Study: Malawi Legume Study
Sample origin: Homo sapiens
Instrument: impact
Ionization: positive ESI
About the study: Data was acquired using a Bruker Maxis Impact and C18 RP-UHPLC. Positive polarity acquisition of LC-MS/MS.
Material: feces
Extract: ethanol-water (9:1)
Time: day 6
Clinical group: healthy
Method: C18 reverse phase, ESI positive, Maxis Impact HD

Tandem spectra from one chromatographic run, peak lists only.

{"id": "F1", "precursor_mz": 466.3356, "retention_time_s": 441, "peakList": [[466.3328,1000],[294.3185,586],[295.3221,94],[155.0101,87],[312.3249,73],[448.3318,56],[313.3358,55],[392.3009,55],[464.3150,39],[292.3555,37],[392.2479,35],[423.2811,33],[294.1075,31],[159.0894,28],[292.3049,28],[84.0819,27],[296.3311,27],[392.1861,27],[75.0369,26],[265.0430,26],[464.2302,26],[138.1255,25],[216.9765,25],[425.3190,25],[448.2555,25],[449.3304,25],[143.0287,24],[294.2792,24]]}

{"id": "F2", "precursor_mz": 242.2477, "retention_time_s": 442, "peakList": [[242.2453,1000],[184.9868,131],[99.0450,113],[143.8410,108],[123.1158,81],[127.9639,77]]}

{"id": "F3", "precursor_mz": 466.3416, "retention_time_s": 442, "peakList": [[294.3153,1000],[312.3288,464],[295.3218,291],[392.2925,242],[448.3275,226],[424.2925,192],[423.2879,158],[155.0101,136],[161.0937,117],[260.2208,113],[313.0004,102],[313.2715,102],[351.0991,102],[135.1135,98],[260.7843,98],[338.1054,98],[97.1044,94],[124.0158,94],[124.9342,94],[392.2577,91],[85.0288,87],[122.9781,87],[284.9619,87],[293.2197,87],[262.8739,79],[297.3205,79],[343.3199,79],[294.2619,75]]}

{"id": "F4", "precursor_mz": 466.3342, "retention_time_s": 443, "peakList": [[466.3320,1000],[294.3167,552],[448.3216,116],[312.3304,90],[155.0091,77],[392.2977,74],[295.3232,68],[198.0549,56],[313.3268,54],[229.0690,42],[450.3487,42],[428.2920,37],[89.0528,36],[444.9692,35],[271.2786,34],[334.9417,33],[137.0023,32],[314.1746,32],[393.3013,32],[409.1663,32],[464.3195,32],[310.1680,30],[205.0918,29],[181.0535,28],[107.9542,27],[140.0720,26],[338.9894,25],[349.1207,25]]}

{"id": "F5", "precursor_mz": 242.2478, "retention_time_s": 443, "peakList": [[242.2499,1000],[147.0652,96],[167.0210,61],[123.1140,53]]}

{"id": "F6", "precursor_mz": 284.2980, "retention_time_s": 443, "peakList": [[284.2965,1000],[265.2511,102],[247.2563,98],[279.9126,79],[222.1518,74],[91.0546,57],[267.1592,48],[237.9371,40],[242.2490,38]]}

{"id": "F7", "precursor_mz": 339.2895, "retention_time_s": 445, "peakList": [[337.1079,1000],[339.2861,943],[337.2733,130],[139.1151,63],[319.1890,54],[323.2236,48],[326.1203,47],[97.0656,45],[264.2680,44],[291.8785,42],[137.1079,41],[165.1660,41],[149.1413,39],[127.1480,38],[149.0257,37],[191.1770,37],[321.3107,37],[196.9263,35],[337.1937,35],[242.1814,34],[251.0986,34],[305.1767,32],[213.0468,31],[255.1262,31],[111.1146,30],[209.1766,30],[297.2825,30],[337.0279,30]]}

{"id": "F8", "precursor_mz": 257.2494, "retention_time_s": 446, "peakList": [[257.2503,1000],[117.0916,96],[103.0736,93],[125.0967,72],[89.0601,64],[85.0990,57],[190.0117,57],[97.0694,56],[159.1360,56],[85.0295,51],[153.1319,46],[135.1228,45],[75.0455,43],[83.0481,41],[97.0992,40],[182.1649,40],[107.0755,37],[113.1332,33],[135.1035,33],[251.9107,33],[104.9306,32],[145.1246,32],[174.0697,32],[177.1635,32],[176.0853,30],[235.0963,26]]}

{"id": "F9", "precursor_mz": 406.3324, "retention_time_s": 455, "peakList": [[406.3335,1000],[360.3268,225],[339.1631,182],[166.0922,101],[167.0935,92],[271.1264,84],[339.2254,81],[199.0461,78],[165.0954,75],[184.0724,72],[101.0033,66],[342.9621,66],[152.1149,63],[154.9671,63],[344.1601,63],[171.1471,61],[321.2179,61],[220.8817,58],[111.1146,52],[125.0887,52],[361.3281,52],[337.1064,49],[404.2085,49],[357.2390,46]]}

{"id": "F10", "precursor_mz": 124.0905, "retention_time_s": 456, "peakList": [[124.0879,1000],[116.9679,26],[107.0636,24]]}

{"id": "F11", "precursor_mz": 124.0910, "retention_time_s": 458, "peakList": [[124.0891,1000],[83.0605,35]]}

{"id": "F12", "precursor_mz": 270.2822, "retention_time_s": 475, "peakList": [[270.2800,1000],[212.1237,86],[149.0858,49],[230.1442,49],[97.1000,41],[143.0917,35]]}

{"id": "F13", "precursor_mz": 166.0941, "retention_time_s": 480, "peakList": [[166.0979,1000],[124.0886,741],[120.0847,100],[109.0629,82],[83.0628,70],[107.0623,67],[149.0736,67],[125.0850,62],[121.0805,52],[148.0893,52]]}

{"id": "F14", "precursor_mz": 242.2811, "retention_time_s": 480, "peakList": [[242.2840,1000],[184.8999,107],[99.0437,92],[113.1321,86],[200.1906,86],[149.9802,80],[116.9613,74],[118.9678,71],[75.0423,68],[107.9667,52],[203.0892,49]]}

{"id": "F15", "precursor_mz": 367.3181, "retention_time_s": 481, "peakList": [[365.1294,1000],[365.1666,719],[121.0944,382],[165.0918,382],[142.0453,337],[81.0711,314],[365.3018,270],[195.1015,258],[198.9829,247],[237.1214,247],[329.2332,247],[209.0700,236],[365.2245,236],[184.8879,225],[306.2771,225],[189.1147,213],[259.2357,202],[250.9913,191]]}

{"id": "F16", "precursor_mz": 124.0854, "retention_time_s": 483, "peakList": [[124.0875,1000],[116.9762,29],[83.0600,18],[80.0476,15],[84.0808,10]]}

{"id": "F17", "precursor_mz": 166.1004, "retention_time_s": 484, "peakList": [[166.0977,1000],[124.0869,732],[125.0896,277],[84.0439,92],[143.9829,76],[120.0798,70],[125.0657,70]]}

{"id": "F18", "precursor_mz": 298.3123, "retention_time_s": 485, "peakList": [[298.3144,1000],[184.8870,157],[251.9249,103],[172.9826,73],[136.0625,70],[156.0679,70],[193.0864,68],[185.8930,62],[83.0487,60],[283.2610,57],[236.8788,54],[203.8835,51],[101.0708,43]]}

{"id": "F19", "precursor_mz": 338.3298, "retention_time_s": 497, "peakList": [[128.1094,1000],[191.1778,1000],[83.0845,979],[87.0655,979],[254.2439,979],[303.3014,896],[195.0267,875],[100.0758,792],[151.1011,709],[325.2274,687],[156.1461,625],[79.0545,583],[268.2715,542],[95.0891,521],[116.1043,521],[268.2310,521],[81.0591,500],[219.2132,500],[226.2088,500],[153.1658,479],[184.1712,479],[321.3128,479],[317.0082,458],[188.1072,438],[125.0967,417],[210.8892,417],[220.9075,396],[279.2859,396]]}

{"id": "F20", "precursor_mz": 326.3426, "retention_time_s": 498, "peakList": [[326.3378,1000],[90.9770,134],[263.8883,125],[233.8772,115],[284.2941,106],[251.1279,91],[285.3087,91],[184.8864,85],[284.2744,85],[155.0849,76],[219.1406,76],[262.8965,76],[253.9170,73],[303.9186,73],[162.9064,67],[281.9004,67],[271.9069,58],[280.9082,58],[253.0560,55],[291.1627,55],[189.0498,52],[158.9634,49],[217.8858,49]]}

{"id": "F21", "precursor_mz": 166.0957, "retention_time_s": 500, "peakList": [[166.0975,1000],[124.0882,472],[120.0787,56],[85.0351,43],[107.0580,43],[149.0820,37],[158.0355,35],[143.9787,34],[125.0809,30]]}

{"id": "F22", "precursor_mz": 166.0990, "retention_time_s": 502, "peakList": [[166.0991,1000],[124.0865,468],[120.0824,86],[125.0722,84],[125.0934,54],[119.0989,29],[133.0309,24],[148.0906,24],[139.1225,23]]}

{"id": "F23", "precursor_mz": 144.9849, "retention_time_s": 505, "peakList": [[121.9666,1000],[144.9843,367],[131.9613,154],[104.0451,94],[123.9636,72],[122.9695,52],[136.9734,35],[85.0392,34],[102.0770,26],[116.9712,24]]}

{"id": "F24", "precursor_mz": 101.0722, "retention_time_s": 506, "peakList": [[101.0720,1000],[98.0080,145]]}

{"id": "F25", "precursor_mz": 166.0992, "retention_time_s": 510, "peakList": [[166.0989,1000],[124.0873,508],[120.0807,139],[125.0847,83],[149.0451,65],[82.0250,51],[84.0456,47],[80.9478,34],[110.0757,34]]}

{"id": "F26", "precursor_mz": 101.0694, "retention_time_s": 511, "peakList": [[101.0703,1000],[83.0850,91],[98.0066,69]]}

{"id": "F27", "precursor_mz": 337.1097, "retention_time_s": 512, "peakList": [[337.1052,1000],[97.1040,68],[140.9851,58],[233.1308,56],[321.3186,52],[169.0321,50],[95.0837,46],[209.1917,43],[168.8094,41],[170.1528,39],[277.2054,39],[150.0885,37],[184.8783,37],[306.8978,35]]}

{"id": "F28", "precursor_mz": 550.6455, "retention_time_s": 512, "peakList": [[298.3460,1000],[282.2793,404],[296.3339,328],[281.1763,305],[547.9778,305],[299.3496,282],[548.5001,275],[421.1532,267],[522.0036,267],[413.2979,252],[544.0208,244],[547.3319,237],[184.0729,229],[313.2630,221],[229.1235,214],[152.1550,206],[385.0390,206],[511.1625,206],[548.3153,206],[545.3547,198],[466.3730,191],[529.5036,191],[306.6945,183],[353.1957,183],[384.7173,183],[430.0760,183],[81.0350,176],[158.0945,168]]}

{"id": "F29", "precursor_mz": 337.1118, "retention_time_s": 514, "peakList": [[123.1200,1000],[335.1903,964],[265.1391,750],[170.9730,714],[121.1021,679],[200.9513,679],[268.9516,679],[185.8899,643],[215.0832,643],[259.2764,643],[172.9869,607]]}

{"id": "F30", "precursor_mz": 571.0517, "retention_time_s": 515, "peakList": [[571.0541,1000],[273.1922,147],[190.8980,105],[311.1970,91],[551.3765,86],[215.1476,82],[247.8313,79],[342.2357,75],[140.0691,65],[300.2931,63],[77.0608,61],[247.1425,61],[252.8846,61],[302.2180,61],[331.1988,61],[409.2652,61],[287.3483,58],[212.0367,56],[115.0782,54],[504.9592,54],[526.9136,54],[175.1294,51],[410.8005,51],[429.0780,51],[563.3835,51],[402.8563,47]]}

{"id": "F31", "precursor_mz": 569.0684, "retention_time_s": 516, "peakList": [[284.8117,1000],[310.3134,552],[186.1256,517],[233.1691,506],[117.0943,494],[282.2807,471],[468.7894,471],[402.7333,437],[247.8347,379],[355.8012,368],[157.1003,345],[268.1738,345],[565.8116,322],[400.7495,310],[524.5258,299],[159.0638,287],[467.7990,287],[555.3977,287],[216.1496,276],[495.1978,276],[535.9293,276],[541.5497,276],[81.0703,264],[207.0982,253],[495.3321,253],[425.4188,241],[461.1985,241]]}

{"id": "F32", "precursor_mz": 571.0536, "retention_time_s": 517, "peakList": [[571.0565,1000],[568.5677,75],[81.0329,66],[175.1317,63],[117.0969,56],[244.1640,56],[215.1473,52],[282.2920,47],[507.1226,46],[568.3807,45],[284.2911,41],[108.0897,40],[300.2898,39],[532.1979,37],[554.3469,36],[248.1544,35],[533.3408,31],[378.6871,29],[568.8666,29],[184.8918,28],[523.8242,28],[535.2250,28],[568.0359,27]]}

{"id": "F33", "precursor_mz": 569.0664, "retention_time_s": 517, "peakList": [[117.0912,1000],[186.1261,719],[282.2749,605],[81.0314,579],[447.2968,395],[184.8918,386],[284.8139,386],[228.8203,342],[283.2791,324],[516.3393,324],[248.1444,307],[545.3611,307],[291.1908,298],[306.3820,298],[327.3340,290],[566.3998,281],[186.0670,272],[459.2537,254],[137.0618,246],[157.1006,246],[244.1672,246],[235.9674,237],[409.2689,237]]}

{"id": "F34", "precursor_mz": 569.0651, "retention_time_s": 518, "peakList": [[215.1459,1000],[184.8924,777],[186.1281,641],[313.1992,543],[273.1884,524],[117.0914,505],[284.8128,456],[563.6373,427],[466.7979,350],[563.3698,350],[126.0304,320],[252.2406,320],[255.1540,320],[273.6937,301],[147.0206,291],[316.9901,291],[438.7827,291],[173.0988,281],[142.0764,272],[213.0660,272],[246.1520,272],[157.1019,262],[247.8266,262],[310.3009,262]]}

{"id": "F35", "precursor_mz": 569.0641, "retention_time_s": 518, "peakList": [[117.0913,1000],[282.2763,902],[566.5635,741],[273.1882,509],[158.9664,402],[244.1677,402],[247.8309,366],[311.3114,357],[566.4464,357],[554.4372,322],[215.1445,295],[409.2658,295],[445.2895,295],[524.8425,295],[90.9776,286],[82.9285,268],[281.3000,268],[312.3140,268],[215.1234,259],[255.9286,259],[325.3014,259],[567.4165,259],[504.6630,232]]}

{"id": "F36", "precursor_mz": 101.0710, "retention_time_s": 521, "peakList": [[101.0720,1000],[100.0780,95],[100.1109,65],[101.1093,65],[101.0044,60],[100.8779,56],[100.0993,37],[101.0395,34]]}

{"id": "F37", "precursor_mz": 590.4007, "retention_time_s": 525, "peakList": [[587.5486,1000],[590.3988,957],[588.5556,488],[587.4390,85],[310.3105,75],[584.7043,53],[363.0999,46],[118.0962,43],[523.7817,43],[139.0701,41],[260.8165,40],[117.0904,39],[248.1648,39],[570.9785,39],[302.7028,38],[322.7131,38],[505.3734,38],[169.0293,37],[247.8295,36],[588.4473,36],[588.5004,36],[496.8281,34],[531.2866,34],[586.1466,34],[198.1188,32],[262.2590,32],[426.3107,31],[146.1124,30]]}

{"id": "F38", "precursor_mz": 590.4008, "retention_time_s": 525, "peakList": [[587.5486,1000],[590.4033,977],[588.5580,577],[117.0906,75],[588.3837,59],[184.8907,52],[305.8763,47],[90.9773,44],[273.1875,42],[81.0308,42],[186.1194,41],[310.3092,36],[157.1094,36],[284.8169,34],[584.9937,31],[528.9150,30],[487.3183,29],[586.9769,29],[168.0700,29],[545.5295,29],[352.8008,28],[252.8834,27],[273.1633,27],[568.1565,26],[503.3264,25],[187.0795,24],[175.1350,23],[386.2328,23]]}

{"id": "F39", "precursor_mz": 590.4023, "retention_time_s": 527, "peakList": [[590.4036,1000],[587.5496,856],[588.5532,375],[186.1229,63],[215.1430,44],[175.1314,39],[190.9001,33],[117.0927,29],[587.4862,28],[244.1688,27],[233.1758,23],[267.1752,23],[587.3732,20],[588.4249,20],[587.9373,19],[554.4421,17],[157.1046,17],[352.8982,17],[240.2434,15],[284.8081,14],[90.9736,14]]}

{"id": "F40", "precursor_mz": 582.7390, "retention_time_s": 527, "peakList": [[117.0908,1000],[244.1676,615],[175.1327,517],[579.6555,448],[331.2289,431],[186.1244,391],[215.1457,322],[248.8634,299],[580.6633,287],[273.1886,264],[118.0956,247],[228.8174,236],[233.1746,224],[299.1266,213],[511.7431,213],[242.8513,207],[99.0842,201],[283.1470,201],[247.1613,184],[80.9438,167],[496.3396,167],[135.1030,161]]}

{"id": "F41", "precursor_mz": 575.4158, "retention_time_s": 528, "peakList": [[117.0906,1000],[175.1356,771],[215.1525,340],[233.1722,326],[81.0315,229],[244.1699,212],[429.2954,208],[184.8930,191],[371.2349,177],[186.1265,174],[575.4077,170],[284.8049,146],[573.3540,139],[340.7364,132],[157.1228,125],[332.2245,115],[81.0173,111],[360.0900,108],[123.0436,104],[203.1790,104],[302.2072,104],[80.9474,97],[306.9974,97],[157.1036,94],[545.3752,94],[169.9302,90],[172.0414,90],[281.2504,90]]}

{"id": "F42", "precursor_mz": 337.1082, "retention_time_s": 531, "peakList": [[337.1038,1000],[335.2146,73],[169.0337,71],[184.8857,64],[335.1889,59],[124.0459,55],[165.1182,52],[215.8731,48],[335.0470,48],[267.1205,43],[267.2104,41],[291.2849,41]]}

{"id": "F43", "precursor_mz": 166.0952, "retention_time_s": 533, "peakList": [[166.0973,1000],[124.0878,812],[125.0714,137],[84.0458,129],[120.0835,101],[125.0919,61],[123.0945,59],[124.0530,59],[138.0623,47],[149.0963,44],[151.0121,32]]}

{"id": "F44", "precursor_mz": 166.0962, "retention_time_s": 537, "peakList": [[124.0874,1000],[166.0991,929],[125.0903,158],[148.0872,96],[120.0805,80],[84.0632,57],[83.0625,50],[125.0539,46],[131.0583,39],[107.0574,32],[149.0689,32],[81.0402,28]]}

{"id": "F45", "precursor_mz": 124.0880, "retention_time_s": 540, "peakList": [[124.0869,1000],[83.0587,13],[80.0490,6]]}

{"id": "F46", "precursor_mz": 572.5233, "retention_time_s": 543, "peakList": [[554.5150,1000],[282.2815,342],[555.5161,325],[264.2698,279],[536.5086,268],[168.0385,236],[300.2873,211],[80.9487,194],[265.2555,177],[177.1113,174],[283.2811,140],[233.9160,134],[569.5767,134],[570.0681,131],[404.9095,128],[554.4500,122],[83.0490,114],[570.0106,105],[272.2598,103],[546.2290,103],[328.7161,94],[369.7939,94],[128.1022,88],[200.9529,88],[125.0304,85],[570.4412,85],[184.8925,83],[234.0289,83]]}

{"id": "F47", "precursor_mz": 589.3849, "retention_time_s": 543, "peakList": [[587.5461,1000],[80.9509,53],[284.8133,51],[352.8186,50],[81.0284,46],[126.0560,46],[117.0891,45],[250.8495,36],[104.1100,34],[443.2154,32],[157.1216,30],[184.8914,29],[226.8286,29],[140.0734,27],[215.0787,27],[226.8767,27],[251.9686,27],[587.3358,27],[191.0070,25],[441.3707,25],[121.0165,24],[227.2076,24],[538.5145,24],[248.8660,22],[499.8673,22],[382.7470,21],[425.1761,21],[474.7283,21]]}

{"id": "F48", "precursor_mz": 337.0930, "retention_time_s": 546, "peakList": [[169.0341,1000],[293.1700,826],[335.1169,596],[165.9261,577],[214.9787,538],[170.0287,481],[184.8945,423],[87.9820,384],[182.8900,307],[237.0610,307],[335.2524,307]]}

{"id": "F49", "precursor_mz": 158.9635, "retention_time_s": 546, "peakList": [[90.9770,1000],[133.9772,107],[91.9765,57]]}

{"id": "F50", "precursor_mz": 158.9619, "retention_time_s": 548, "peakList": [[90.9776,1000],[117.9641,124],[102.0952,56],[115.9661,56],[135.9755,42],[91.9736,37]]}

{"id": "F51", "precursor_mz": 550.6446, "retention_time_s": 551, "peakList": [[298.3466,1000],[147.0182,245],[158.9617,230],[123.0406,209],[296.3306,184],[307.1060,184],[229.1445,173],[299.3484,153],[413.4045,153],[103.0122,148],[133.0997,148],[547.3398,143],[295.8944,138],[530.1027,138],[243.9363,133],[352.8101,133],[82.9444,128],[184.8924,128],[101.0564,122],[185.1332,122],[209.1362,122],[251.1262,122],[251.1624,122],[263.8470,122],[316.8696,122],[459.4256,122],[155.0543,117],[215.1496,117]]}
